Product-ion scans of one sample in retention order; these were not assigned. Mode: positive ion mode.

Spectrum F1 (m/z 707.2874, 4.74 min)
strong (>30%): 93.0693 179.0832 185.0971 281.1082 337.0963 365.1329 366.1366 389.0527 407.1416 408.0406 631.9572
medium (5-30%): 129.0720 160.9951 190.1108 195.1125 211.1137 267.0536 345.6970 375.0692 397.2272 409.0523 434.0739

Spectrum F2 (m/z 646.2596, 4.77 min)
strong (>30%): 149.0620 167.1104 332.1501 337.1101 437.1476
medium (5-30%): 92.8909 100.1051 129.1238 193.0988 250.9821 270.0894 273.1658 302.1136 313.0462 315.1253 316.1289 333.1463 358.0085 405.1020 416.0902 437.2058 454.9774

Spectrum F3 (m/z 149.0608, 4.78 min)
strong (>30%): 149.0609
medium (5-30%): 105.0335
weak (<5%): 97.9902 106.1075

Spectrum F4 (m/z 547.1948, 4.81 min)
strong (>30%): 337.1066
medium (5-30%): 233.0807 337.1621 338.1080 339.1096
weak (<5%): 234.0858 407.0589

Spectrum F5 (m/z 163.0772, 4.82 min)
strong (>30%): 105.0331 109.1058 144.0069 151.0738 163.0754
medium (5-30%): 127.0452 128.0780 129.0585 140.0741 146.1402

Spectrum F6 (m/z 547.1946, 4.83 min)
strong (>30%): 337.1068
medium (5-30%): 233.0790 234.0796 338.1071
weak (<5%): 339.1068

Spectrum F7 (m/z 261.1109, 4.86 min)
strong (>30%): 261.1126
medium (5-30%): 132.0407 149.0988 171.0837 221.0923 224.1115 233.0947 239.0566 243.1588 244.1641 258.0002
weak (<5%): 203.0668

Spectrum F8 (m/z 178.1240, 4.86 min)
strong (>30%): 97.0305 101.0622 105.0345 112.9958 118.0874 149.0284 178.1260
medium (5-30%): 88.9562 95.0842 119.0496 134.0101 151.1130 152.0748 159.1065

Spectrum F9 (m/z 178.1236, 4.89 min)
strong (>30%): 91.0537 178.1260
medium (5-30%): 119.0485 133.0638 150.8956 161.1012 165.8590

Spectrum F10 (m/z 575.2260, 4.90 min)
strong (>30%): 337.1076 365.1364
medium (5-30%): 201.0015 233.0800 239.0291 245.0722 261.1118 263.1345 303.0549 338.1081 361.9204 365.1833 365.8755 366.1504 367.0667 367.1463 434.0703 435.0821 477.1555 541.1533 541.1700 541.2115

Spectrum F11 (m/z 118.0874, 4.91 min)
strong (>30%): 118.0887
medium (5-30%): 90.0923
weak (<5%): 81.9581

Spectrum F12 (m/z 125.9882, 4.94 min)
strong (>30%): 80.0491 84.9598 102.9688 108.0453 124.0473
medium (5-30%): 83.1066

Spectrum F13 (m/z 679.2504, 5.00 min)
strong (>30%): 337.1053 365.1366
medium (5-30%): 337.1934 338.1104 366.1411
weak (<5%): 109.9399 120.0852 291.1549 343.1659 351.9488 379.0950 470.2495 490.0677 535.1078 564.1204 594.0879 663.2015

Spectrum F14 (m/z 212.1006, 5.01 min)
strong (>30%): 105.0350 149.0606
medium (5-30%): 83.0847 89.0573 90.0129 106.0410 123.0418 150.0637 150.0882 151.0639 195.1054
weak (<5%): 107.0454 141.0568 153.0912 153.1256 162.0105 164.9818 171.0756 175.0426

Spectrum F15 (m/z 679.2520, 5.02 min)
strong (>30%): 337.1051 365.1372
medium (5-30%): 338.1090 366.1386 367.1396
weak (<5%): 339.1104 365.1820

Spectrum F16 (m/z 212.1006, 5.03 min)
strong (>30%): 105.0346 149.0610
medium (5-30%): 106.0378 123.0397 150.0640 151.0397 178.1256
weak (<5%): 95.0473 99.0460 109.0644 125.9854 135.1193 143.9973 149.0988 151.0592 165.0867 171.1149 175.1534 177.0316 185.0092 209.0793 212.1038

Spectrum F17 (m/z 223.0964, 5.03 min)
strong (>30%): 109.0664 117.0679 123.0794 133.1050 134.9368 141.0711 149.0260 163.0218 178.1309 178.8745 178.9250 181.0666 182.9977 187.1514 195.0571 197.0277 206.1206 207.1464 216.9648 223.0986
medium (5-30%): 160.9901 182.1516

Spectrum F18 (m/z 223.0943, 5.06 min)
strong (>30%): 85.0662 107.0044 119.0485 127.0811 140.9980 149.0236 159.9778 164.0820 186.8253 187.0889 198.9633 201.0972 205.0802 205.1320 205.1628 207.0206 223.0931
medium (5-30%): 132.1069

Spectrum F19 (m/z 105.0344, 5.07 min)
strong (>30%): 105.0353
medium (5-30%): 102.0317 103.0563

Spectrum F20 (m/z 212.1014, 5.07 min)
strong (>30%): 105.0346 149.0610
medium (5-30%): 99.0452 106.0373 123.0331 129.0472 131.0830 141.9626 143.9973 150.0648 169.1288 193.0809 194.0838 195.1403
weak (<5%): 81.0356 104.9396 119.9394 153.0545 153.0889 166.0587 176.1544 212.1052

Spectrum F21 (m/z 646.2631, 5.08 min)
strong (>30%): 149.0611 315.1234 337.1018
medium (5-30%): 150.0639 201.0774 219.0368 255.0963 267.0699 267.1739 283.1317 331.0312 332.1504 339.9663 348.1333 365.1364 366.1475 424.9897 437.1815 562.9413 598.0147 606.0626 643.1351

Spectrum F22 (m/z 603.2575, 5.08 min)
strong (>30%): 105.0679 158.0376 160.9926 179.0044 261.1066 267.1511 282.1357 337.1064 363.0479 365.1351 365.1691 366.1403 391.2358 392.0502 396.0356 400.1486 407.0508 433.0433 509.1960 514.1918 560.3314 584.3559

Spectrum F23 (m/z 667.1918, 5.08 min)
strong (>30%): 154.0891 169.0564 173.1334 181.0879 231.0626 338.1105 351.2071 352.1319 353.0802 354.0847 354.1528 355.0782 355.1711 357.1594 367.0510 416.1071 425.1496 480.7746 502.0665 563.5876 611.0203 665.1336

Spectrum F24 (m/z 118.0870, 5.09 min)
strong (>30%): 118.0869
medium (5-30%): 115.5072

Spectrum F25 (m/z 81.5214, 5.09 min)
strong (>30%): 79.0173 81.5213

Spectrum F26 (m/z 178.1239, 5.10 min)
strong (>30%): 119.0518 156.0571 178.1259
medium (5-30%): 97.9903 113.1057 118.9725 121.0610 128.9433 137.0998 149.0284
weak (<5%): 105.9254

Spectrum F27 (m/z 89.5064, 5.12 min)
strong (>30%): 77.0122

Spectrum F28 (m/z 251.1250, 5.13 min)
strong (>30%): 102.0678 123.0816 169.0822 174.0894 191.1648 211.1365 225.0886 228.0598 233.1400

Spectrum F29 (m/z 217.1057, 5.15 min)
strong (>30%): 105.0351 106.0378 111.0852 127.0811 129.0562 142.0976 157.0819 160.9883 172.0861 183.0729 183.1011 184.8172 189.1692 190.0479 192.1197 195.0454 197.0081 199.0866 199.1764 202.0680 204.0537 217.1051

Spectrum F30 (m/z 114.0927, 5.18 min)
strong (>30%): 114.0929
medium (5-30%): 93.0061 96.0812
weak (<5%): 91.0021

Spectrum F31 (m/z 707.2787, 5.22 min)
strong (>30%): 365.1377
medium (5-30%): 249.0363 337.1038 338.1015 340.1169 341.3792 353.0878 367.2227 375.6704 389.2413 390.1792 407.0578 409.0407 448.0175 451.0310 462.1383 545.2175 647.0486 656.7631 680.0537 686.0335 705.6816

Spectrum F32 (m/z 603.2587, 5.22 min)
strong (>30%): 137.1372 191.2117 227.1753 235.0931 247.9309 260.0479 261.1133 307.0894 337.1091 337.1429 352.0837 365.1312 366.1469 409.0589 413.1606 422.1794 444.0920 483.0486 533.0875 533.1196 555.0975 569.2180

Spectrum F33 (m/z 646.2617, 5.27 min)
strong (>30%): 149.0612 315.1314 316.1320 337.1050
medium (5-30%): 150.0672 180.9944 267.0278 313.2156 321.0674 332.1504 333.2159 366.1947 382.0427 389.0568 417.1541 434.9982 436.2138 438.1946 441.0682 444.8084 469.0783 562.0080

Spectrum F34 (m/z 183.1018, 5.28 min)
strong (>30%): 81.0732 85.0643 93.0712 95.0899 97.0637 97.1029 99.0479 105.0414 109.0996 117.9967 119.9633 125.0655 128.0352 143.9686 162.0764 165.0940 173.0105 183.1035
medium (5-30%): 107.0887 159.9685 177.0420 181.1093

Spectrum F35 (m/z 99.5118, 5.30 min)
strong (>30%): 77.4296

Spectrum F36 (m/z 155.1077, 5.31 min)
strong (>30%): 95.0511 105.0338 119.0874 128.1432 130.1039 131.0329 136.0845 143.0613 151.1080 155.1062

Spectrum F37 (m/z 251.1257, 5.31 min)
strong (>30%): 105.0353 137.0974 161.0026 188.0852 195.0486 251.1284
medium (5-30%): 107.0845 149.0623 196.9857 217.1989 247.0800
weak (<5%): 193.7930

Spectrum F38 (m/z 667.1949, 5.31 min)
strong (>30%): 87.0447 308.9869 337.1047 351.1239 351.2107 353.0388 353.0731 437.2811 479.0673
medium (5-30%): 97.0343 197.8543 211.0613 291.0092 324.0553 354.0788 355.1260 370.1192 380.0247 381.2075 465.2755 628.3044 664.9642

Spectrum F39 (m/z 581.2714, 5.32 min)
strong (>30%): 105.0332 160.9849 217.1344 232.0547 265.1445 267.1240 267.1596 268.1820 293.1598 307.1552 327.0143 337.1075 348.2964 405.0184 409.0530 549.1973 557.3143
medium (5-30%): 177.1108 262.1096 338.1120 368.1485 371.1525

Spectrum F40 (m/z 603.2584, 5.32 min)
strong (>30%): 97.0617 175.0927 197.0499 215.0364 227.1301 233.0824 261.1153 267.0568 291.1178 305.1691 337.1032 338.1269 342.8642 359.9749 365.1372 391.0430 393.0740 395.0602 415.0654 444.2046 543.1903 585.3219

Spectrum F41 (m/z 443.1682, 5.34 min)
strong (>30%): 132.1047 233.0799
medium (5-30%): 127.0408 160.9914 163.0726 169.0229 192.8811 211.0904 214.2589 233.2071 234.1339 241.0185 269.9528 309.0711 315.0936 335.1419 341.2615 363.2564 405.1668 407.0513 424.1830 424.3264

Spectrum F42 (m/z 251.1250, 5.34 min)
strong (>30%): 105.0394 133.1073 152.0381 160.9901 172.0862 174.9167 175.1113 180.1130 182.0416
medium (5-30%): 217.0526

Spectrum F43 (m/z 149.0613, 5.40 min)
strong (>30%): 149.0616
medium (5-30%): 105.0350
weak (<5%): 91.0248 91.0532 102.9796 106.0380 127.0452

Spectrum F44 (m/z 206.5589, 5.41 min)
strong (>30%): 105.0362 106.0359 135.1192 147.9649 150.9443 169.0227 186.0922 187.1377 189.1363 195.0477 196.0549 197.0108
medium (5-30%): 168.2205

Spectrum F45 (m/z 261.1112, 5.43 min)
strong (>30%): 261.1110
medium (5-30%): 90.9775 97.0913 123.0840 147.1176 154.0301 184.1533 197.0502 207.1352 217.0762 218.8283 219.0547 225.1482 225.1873 230.0970 241.1082 243.1435 247.0773 257.1136

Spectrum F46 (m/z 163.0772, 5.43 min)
strong (>30%): 99.0401 105.0357 139.0595 149.0674 163.0798
medium (5-30%): 123.0377

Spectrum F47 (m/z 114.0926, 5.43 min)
strong (>30%): 114.0933
medium (5-30%): 90.9491 96.0793

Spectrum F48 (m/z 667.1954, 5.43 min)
strong (>30%): 337.0986 353.0784 354.0865
medium (5-30%): 147.0839 233.1132 300.0621 338.2170 350.2065 351.1334 351.2079 352.2182 355.0818 356.9233 358.9203 373.0935 375.1006 470.6731 491.1389 494.1789 583.2952 632.2480 663.6025

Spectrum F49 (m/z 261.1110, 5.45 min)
strong (>30%): 261.1128
medium (5-30%): 95.0881 123.0773 127.1126 143.1138 151.1155 165.0894 180.1184 183.0489 225.1468 227.0555 234.1492 243.1527 244.1146

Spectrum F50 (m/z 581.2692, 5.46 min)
strong (>30%): 265.1052 267.1238 267.1569 337.1018 338.1049
medium (5-30%): 169.0152 233.0767 248.1032 263.1313 265.1403 266.1387 268.1596 273.0351 274.2518 275.0260 315.0903 331.1474 369.1338 432.0474 435.1188 511.2441 541.1638

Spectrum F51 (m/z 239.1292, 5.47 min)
strong (>30%): 105.0367 111.0371 117.0919 163.0777
medium (5-30%): 83.0903 84.0589 89.0650 95.0726 117.0593 123.0464 137.0860 163.1057 164.0285 164.0829 165.0740 179.0049 203.0669 204.0510 207.0607 221.1479 221.1539 223.0297

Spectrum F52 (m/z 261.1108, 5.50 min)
strong (>30%): 261.1116
medium (5-30%): 81.0375 169.0849 173.1335 179.0022 207.0264 207.1293 213.1228 217.0761 225.1500 239.1182 243.1310 246.1313 258.8216

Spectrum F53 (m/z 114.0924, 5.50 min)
strong (>30%): 114.0924
medium (5-30%): 97.0501 103.5069 110.3574
weak (<5%): 112.5188

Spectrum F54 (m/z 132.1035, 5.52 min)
strong (>30%): 86.0972 132.1024
medium (5-30%): 85.0313 87.1097 91.0552 99.1370 112.0216

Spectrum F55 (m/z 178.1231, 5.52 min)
strong (>30%): 178.1214
medium (5-30%): 101.9815 119.0497 120.0548 124.0760 131.0011 133.0568 141.0947 149.0265 159.0061 173.0471

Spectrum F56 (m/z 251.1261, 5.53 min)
strong (>30%): 139.1487 149.0284 247.0801 251.1275
medium (5-30%): 105.0312 123.0794 156.0943 177.0923 234.1581 234.1854 241.1078 245.0625
weak (<5%): 201.7799

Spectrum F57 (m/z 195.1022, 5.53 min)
strong (>30%): 121.8958 125.8738 136.0753 160.9926 167.0309 167.0798 170.9718 173.1360 179.0872 195.1025
medium (5-30%): 110.0610 167.0618

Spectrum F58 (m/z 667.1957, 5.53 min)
strong (>30%): 337.1086 353.0812 354.0825
medium (5-30%): 83.0486 220.9090 233.0808 305.0372 315.0687 338.1057 339.2849 349.1985 351.1198 351.1813 352.1415 355.0829 362.9986 365.1350 469.2934 479.7856 487.7914 527.1462 665.2374

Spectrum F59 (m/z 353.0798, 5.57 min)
strong (>30%): 185.0306 313.1833 351.2293
medium (5-30%): 97.0264 114.0589 146.9389 147.0860 159.1188 196.9744 229.1506 230.1447 241.0891 296.0461 297.0457 305.1516 309.1335 314.1940 321.7548 331.2039 333.1927 334.2940 335.0432

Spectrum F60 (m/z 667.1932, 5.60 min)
strong (>30%): 353.0765 354.0804
medium (5-30%): 169.0976 201.0349 211.1074 234.7545 251.0610 267.0762 323.1505 323.1791 337.1034 337.1533 350.2317 351.2083 353.1453 355.0633 355.2907 405.1823 469.1337 503.0153 579.2202 651.4390

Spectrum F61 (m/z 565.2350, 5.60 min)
strong (>30%): 207.0489 249.0461 251.1215 252.1336 253.0429 253.1757 255.1279 269.9263 275.0254 292.0239 303.0405 312.0027 337.1060 338.1056 340.3913 353.1171 354.0815 371.0720 374.1148 434.0736 503.5058 547.0794

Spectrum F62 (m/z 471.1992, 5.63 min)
strong (>30%): 191.0412 233.0812 261.1140 262.1452 263.1277 271.9781 311.9783 337.1106 367.1157 369.1486 428.1634 429.1718
medium (5-30%): 198.0138 225.1184 232.9793 262.1194 264.0960 267.0536 351.0211 382.9796 409.0652 419.1701

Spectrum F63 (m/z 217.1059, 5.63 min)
strong (>30%): 84.0844 105.0357 105.0577 155.0158 179.0029 189.1172 195.0531 199.1458 217.1036
medium (5-30%): 160.9900 183.0998 184.1045 197.0081 207.0634 215.0306

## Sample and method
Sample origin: Homo sapiens
Instrument: maXis
Preparation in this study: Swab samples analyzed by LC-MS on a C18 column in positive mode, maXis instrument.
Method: C18 column, positive mode, maXis
Material: skin swab, navel
Project: Surferbiome London
MassIVE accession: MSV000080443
